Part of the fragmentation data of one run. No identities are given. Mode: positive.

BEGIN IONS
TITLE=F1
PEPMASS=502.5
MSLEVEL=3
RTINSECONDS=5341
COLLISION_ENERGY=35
127.4 3
162.9 12
175.3 7
221.0 6
263.3 5
412.2 4
443.4 100
485.4 6
END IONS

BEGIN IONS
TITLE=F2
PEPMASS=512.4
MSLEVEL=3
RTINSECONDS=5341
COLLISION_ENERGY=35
215.0 4
217.2 4
297.3 8
315.5 6
358.4 26
385.3 12
388.5 3
400.6 8
414.5 4
469.4 100
483.7 3
END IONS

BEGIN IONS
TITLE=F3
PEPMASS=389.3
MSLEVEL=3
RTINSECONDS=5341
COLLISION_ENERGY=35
132.8 44
135.0 29
155.0 35
163.1 100
191.2 33
199.1 41
203.1 27
251.3 27
275.2 11
297.6 39
311.4 85
315.4 30
360.3 25
END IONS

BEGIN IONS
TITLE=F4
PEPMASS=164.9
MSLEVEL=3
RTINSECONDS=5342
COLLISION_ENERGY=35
129.0 48
147.0 100
END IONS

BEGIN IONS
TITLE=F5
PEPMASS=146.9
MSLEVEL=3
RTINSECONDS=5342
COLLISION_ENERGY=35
68.8 100
102.9 12
128.4 6
129.0 97
END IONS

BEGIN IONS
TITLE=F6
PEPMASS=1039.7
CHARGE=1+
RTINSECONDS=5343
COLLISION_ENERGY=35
502.4 35
520.4 100
534.4 5
623.3 10
980.8 3
END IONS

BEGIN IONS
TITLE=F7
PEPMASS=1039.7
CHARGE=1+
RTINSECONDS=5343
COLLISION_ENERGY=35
502.4 25
503.5 7
520.4 100
521.4 31
534.5 7
623.5 11
980.6 3
END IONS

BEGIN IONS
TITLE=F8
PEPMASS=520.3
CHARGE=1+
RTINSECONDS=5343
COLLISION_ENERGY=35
184.0 22
185.1 6
502.6 8
503.4 100
504.5 94
END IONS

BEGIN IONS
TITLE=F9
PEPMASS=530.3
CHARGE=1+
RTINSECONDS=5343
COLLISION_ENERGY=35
389.4 50
435.4 4
469.4 12
487.3 5
512.3 100
513.0 3
END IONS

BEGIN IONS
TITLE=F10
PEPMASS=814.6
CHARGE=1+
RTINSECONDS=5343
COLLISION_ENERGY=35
672.2 4
778.5 8
796.5 100
797.1 11
END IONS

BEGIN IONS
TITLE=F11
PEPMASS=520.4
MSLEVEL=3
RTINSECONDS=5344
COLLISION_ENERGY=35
184.1 21
502.5 100
END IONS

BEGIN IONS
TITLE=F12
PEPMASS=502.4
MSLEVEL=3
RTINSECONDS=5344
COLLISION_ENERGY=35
183.9 4
213.1 10
443.3 100
END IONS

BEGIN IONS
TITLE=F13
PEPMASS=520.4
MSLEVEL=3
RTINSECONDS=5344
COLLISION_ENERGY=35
184.0 23
502.5 100
END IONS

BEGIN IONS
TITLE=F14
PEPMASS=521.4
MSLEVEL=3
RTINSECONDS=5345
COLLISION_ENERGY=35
184.2 3
185.4 7
269.4 5
503.5 100
END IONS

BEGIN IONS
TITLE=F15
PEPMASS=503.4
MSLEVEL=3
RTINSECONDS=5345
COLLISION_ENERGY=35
161.1 3
308.5 4
443.5 24
444.3 100
445.4 17
END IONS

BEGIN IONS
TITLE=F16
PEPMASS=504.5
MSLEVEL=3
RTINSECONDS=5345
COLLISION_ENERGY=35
181.8 3
263.3 9
326.1 6
444.9 46
445.5 100
END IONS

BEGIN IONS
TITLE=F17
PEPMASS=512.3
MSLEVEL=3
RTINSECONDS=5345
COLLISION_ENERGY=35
171.3 60
189.2 31
190.9 35
203.2 8
315.6 59
358.4 73
362.6 24
385.5 25
411.0 24
469.3 100
END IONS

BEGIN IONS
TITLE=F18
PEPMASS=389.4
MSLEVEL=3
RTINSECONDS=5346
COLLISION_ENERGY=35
114.8 37
118.7 9
137.1 13
163.0 12
177.0 19
185.3 16
189.0 65
199.3 11
213.1 100
297.4 12
371.6 34
END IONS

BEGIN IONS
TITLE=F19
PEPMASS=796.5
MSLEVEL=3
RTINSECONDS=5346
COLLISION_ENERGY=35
429.1 18
500.7 100
778.6 33
784.1 21
END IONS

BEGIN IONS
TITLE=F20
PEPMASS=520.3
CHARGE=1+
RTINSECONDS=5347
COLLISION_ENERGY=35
184.0 22
502.4 100
503.4 47
END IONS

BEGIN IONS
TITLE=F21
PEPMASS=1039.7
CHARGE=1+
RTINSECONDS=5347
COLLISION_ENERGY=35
502.4 32
503.4 12
520.4 100
521.4 31
534.3 8
623.3 10
624.4 4
END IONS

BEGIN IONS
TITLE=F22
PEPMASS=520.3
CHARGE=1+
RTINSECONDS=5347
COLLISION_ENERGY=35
184.0 16
185.0 5
503.4 86
504.5 100
END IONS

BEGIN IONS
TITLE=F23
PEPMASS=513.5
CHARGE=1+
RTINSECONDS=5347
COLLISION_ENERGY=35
436.5 28
442.4 4
454.4 100
END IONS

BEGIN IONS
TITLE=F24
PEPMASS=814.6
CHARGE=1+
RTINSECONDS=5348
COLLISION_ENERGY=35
795.9 17
796.7 100
800.2 5
END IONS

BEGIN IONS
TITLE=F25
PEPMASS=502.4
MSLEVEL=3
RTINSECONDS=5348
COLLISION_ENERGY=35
443.3 100
444.4 24
END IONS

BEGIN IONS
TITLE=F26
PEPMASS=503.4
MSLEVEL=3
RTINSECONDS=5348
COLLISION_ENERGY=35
264.3 4
443.3 16
444.4 100
END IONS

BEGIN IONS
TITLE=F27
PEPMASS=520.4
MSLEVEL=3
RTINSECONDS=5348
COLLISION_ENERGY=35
184.1 20
502.5 100
END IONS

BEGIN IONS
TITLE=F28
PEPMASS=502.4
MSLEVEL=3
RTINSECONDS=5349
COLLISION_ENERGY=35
301.1 7
347.9 6
443.3 100
444.4 14
END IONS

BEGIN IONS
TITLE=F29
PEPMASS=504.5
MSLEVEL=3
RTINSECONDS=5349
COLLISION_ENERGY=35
162.9 7
188.9 7
245.9 6
444.5 35
445.4 100
END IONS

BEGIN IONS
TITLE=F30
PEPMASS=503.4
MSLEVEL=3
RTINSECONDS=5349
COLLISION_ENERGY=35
163.0 3
264.2 5
443.3 26
444.3 100
445.3 26
END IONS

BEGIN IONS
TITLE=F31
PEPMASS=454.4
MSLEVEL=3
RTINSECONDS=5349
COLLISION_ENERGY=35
158.0 84
338.4 32
355.9 12
356.6 21
436.5 100
END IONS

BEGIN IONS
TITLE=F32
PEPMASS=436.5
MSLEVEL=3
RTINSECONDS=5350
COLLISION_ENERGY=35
183.6 6
295.5 13
303.5 31
338.4 100
357.3 5
364.9 4
390.1 91
408.8 47
END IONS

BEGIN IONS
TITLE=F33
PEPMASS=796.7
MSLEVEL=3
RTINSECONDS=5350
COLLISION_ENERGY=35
417.5 8
778.4 100
END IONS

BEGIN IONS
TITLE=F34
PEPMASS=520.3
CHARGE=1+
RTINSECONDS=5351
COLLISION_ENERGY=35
184.0 18
502.5 100
503.5 42
END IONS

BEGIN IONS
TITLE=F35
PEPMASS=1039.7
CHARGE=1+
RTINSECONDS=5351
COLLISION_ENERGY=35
502.4 38
503.5 22
520.4 100
521.4 61
534.5 8
623.4 10
624.5 7
END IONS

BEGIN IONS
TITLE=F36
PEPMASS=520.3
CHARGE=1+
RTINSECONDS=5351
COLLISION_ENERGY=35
184.0 11
185.0 4
503.4 100
504.4 56
END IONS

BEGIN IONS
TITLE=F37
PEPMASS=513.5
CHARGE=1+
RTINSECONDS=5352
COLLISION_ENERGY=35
158.2 4
436.5 31
454.4 100
END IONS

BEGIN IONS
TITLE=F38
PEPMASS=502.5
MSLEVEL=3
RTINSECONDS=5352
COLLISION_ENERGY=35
443.3 100
444.4 26
END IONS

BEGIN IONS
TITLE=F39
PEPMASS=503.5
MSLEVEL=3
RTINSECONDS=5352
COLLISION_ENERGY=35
443.4 26
444.4 100
END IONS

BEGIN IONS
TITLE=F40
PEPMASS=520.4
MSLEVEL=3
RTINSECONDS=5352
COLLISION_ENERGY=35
184.1 15
502.5 100
END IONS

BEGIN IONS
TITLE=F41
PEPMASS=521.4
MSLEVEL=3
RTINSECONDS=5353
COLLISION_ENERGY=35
184.1 66
185.3 5
349.2 4
503.4 100
END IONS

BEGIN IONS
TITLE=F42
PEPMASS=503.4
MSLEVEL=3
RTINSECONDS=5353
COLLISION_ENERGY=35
138.0 7
246.3 5
307.3 6
407.4 4
443.2 11
444.3 100
445.4 93
END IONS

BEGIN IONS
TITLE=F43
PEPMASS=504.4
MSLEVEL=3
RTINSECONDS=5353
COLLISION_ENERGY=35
309.3 5
443.5 4
444.3 12
445.4 100
486.2 4
END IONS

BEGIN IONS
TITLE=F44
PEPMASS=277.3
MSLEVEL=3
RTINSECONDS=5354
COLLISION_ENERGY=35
93.0 5
105.1 4
106.9 5
121.1 6
135.2 29
146.9 12
148.9 17
159.0 14
160.9 6
163.2 14
179.1 4
185.2 4
187.2 7
189.1 4
195.2 6
203.3 12
205.2 6
221.1 22
231.4 10
241.1 29
249.3 8
259.2 100
END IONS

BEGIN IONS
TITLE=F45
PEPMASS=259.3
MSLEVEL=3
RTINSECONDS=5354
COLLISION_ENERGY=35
122.8 5
133.0 21
146.9 40
159.2 46
161.1 9
171.2 7
173.0 100
199.3 29
201.1 14
231.2 12
241.2 69
END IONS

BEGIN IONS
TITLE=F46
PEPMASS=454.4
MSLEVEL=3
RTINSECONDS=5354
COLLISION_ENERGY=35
157.9 50
338.0 7
338.8 10
356.4 18
436.5 100
END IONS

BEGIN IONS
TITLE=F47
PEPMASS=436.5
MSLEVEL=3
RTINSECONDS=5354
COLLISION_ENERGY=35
198.3 35
211.0 14
303.7 27
338.4 60
390.6 84
418.6 100
END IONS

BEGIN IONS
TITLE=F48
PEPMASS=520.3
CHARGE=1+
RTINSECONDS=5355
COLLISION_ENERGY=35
184.0 18
502.5 100
503.5 58
END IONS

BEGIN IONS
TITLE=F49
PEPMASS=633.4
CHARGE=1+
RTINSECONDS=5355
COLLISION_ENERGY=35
369.9 26
381.3 40
520.6 100
535.8 65
558.3 8
601.3 30
END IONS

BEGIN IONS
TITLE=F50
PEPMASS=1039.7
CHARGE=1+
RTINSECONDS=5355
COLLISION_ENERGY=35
502.5 29
503.4 28
504.4 17
520.4 66
521.4 100
522.4 43
534.7 11
546.5 6
623.3 9
624.4 18
625.4 4
END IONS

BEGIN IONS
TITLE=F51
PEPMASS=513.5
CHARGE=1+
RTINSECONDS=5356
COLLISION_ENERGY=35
436.4 28
454.5 100
END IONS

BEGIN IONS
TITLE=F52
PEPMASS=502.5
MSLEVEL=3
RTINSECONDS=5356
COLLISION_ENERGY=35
443.3 100
444.3 21
END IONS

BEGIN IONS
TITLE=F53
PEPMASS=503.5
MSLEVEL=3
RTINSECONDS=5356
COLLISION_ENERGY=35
264.4 3
443.3 10
444.4 100
END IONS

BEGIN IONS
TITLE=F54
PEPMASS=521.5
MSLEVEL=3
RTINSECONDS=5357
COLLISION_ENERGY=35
260.4 4
503.2 100
503.8 18
END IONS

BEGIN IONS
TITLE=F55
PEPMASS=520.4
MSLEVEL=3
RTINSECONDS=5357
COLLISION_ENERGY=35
184.1 26
228.9 4
502.6 100
END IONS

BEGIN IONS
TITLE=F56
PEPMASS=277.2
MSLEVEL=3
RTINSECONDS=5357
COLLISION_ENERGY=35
106.9 6
135.1 16
136.9 9
147.0 8
149.0 38
159.3 7
163.1 17
165.3 8
167.0 6
171.1 12
177.1 17
179.0 6
181.1 8
187.2 6
195.2 9
207.0 11
217.1 12
221.1 5
235.2 8
241.2 16
249.5 6
259.2 100
END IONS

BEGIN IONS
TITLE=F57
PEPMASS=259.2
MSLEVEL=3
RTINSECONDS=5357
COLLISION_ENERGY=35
144.8 26
146.9 5
159.2 40
173.2 39
185.3 3
199.2 22
203.2 10
213.2 9
241.3 100
END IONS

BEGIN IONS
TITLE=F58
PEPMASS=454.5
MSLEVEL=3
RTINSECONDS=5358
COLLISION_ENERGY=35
158.1 100
338.5 30
356.3 10
436.1 27
436.7 61
END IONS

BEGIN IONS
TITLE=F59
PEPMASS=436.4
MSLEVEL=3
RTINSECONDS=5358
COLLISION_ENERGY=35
150.9 71
162.8 13
183.5 21
233.4 34
303.5 53
321.2 47
390.6 100
END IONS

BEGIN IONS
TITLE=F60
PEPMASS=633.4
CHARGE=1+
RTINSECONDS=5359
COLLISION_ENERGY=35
322.2 100
423.4 28
520.6 43
575.8 35
583.3 68
599.5 21
615.4 15
END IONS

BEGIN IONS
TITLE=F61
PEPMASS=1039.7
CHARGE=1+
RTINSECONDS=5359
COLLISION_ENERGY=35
502.5 19
503.5 32
504.6 13
520.4 73
521.4 100
522.3 42
534.4 5
535.5 12
623.3 7
624.5 16
END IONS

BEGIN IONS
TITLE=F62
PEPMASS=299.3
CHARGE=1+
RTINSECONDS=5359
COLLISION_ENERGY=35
157.0 8
163.0 4
199.1 5
211.3 3
245.3 10
262.3 9
263.2 40
281.1 100
END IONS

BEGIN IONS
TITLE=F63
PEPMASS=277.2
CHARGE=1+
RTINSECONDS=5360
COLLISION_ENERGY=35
121.1 24
133.1 9
135.0 45
149.0 70
159.1 13
161.1 14
163.1 50
171.0 13
175.2 10
177.1 16
181.1 11
185.1 15
195.1 17
203.1 12
205.1 11
207.1 23
213.1 17
221.2 27
231.3 16
235.2 24
241.1 37
259.2 100
END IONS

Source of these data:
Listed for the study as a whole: food metagenome, blank sample
Mass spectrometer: LTQ-FT (Thermo Fisher Scientific)
Sample: food: Pork hum; organism: food metagenome
Dataset: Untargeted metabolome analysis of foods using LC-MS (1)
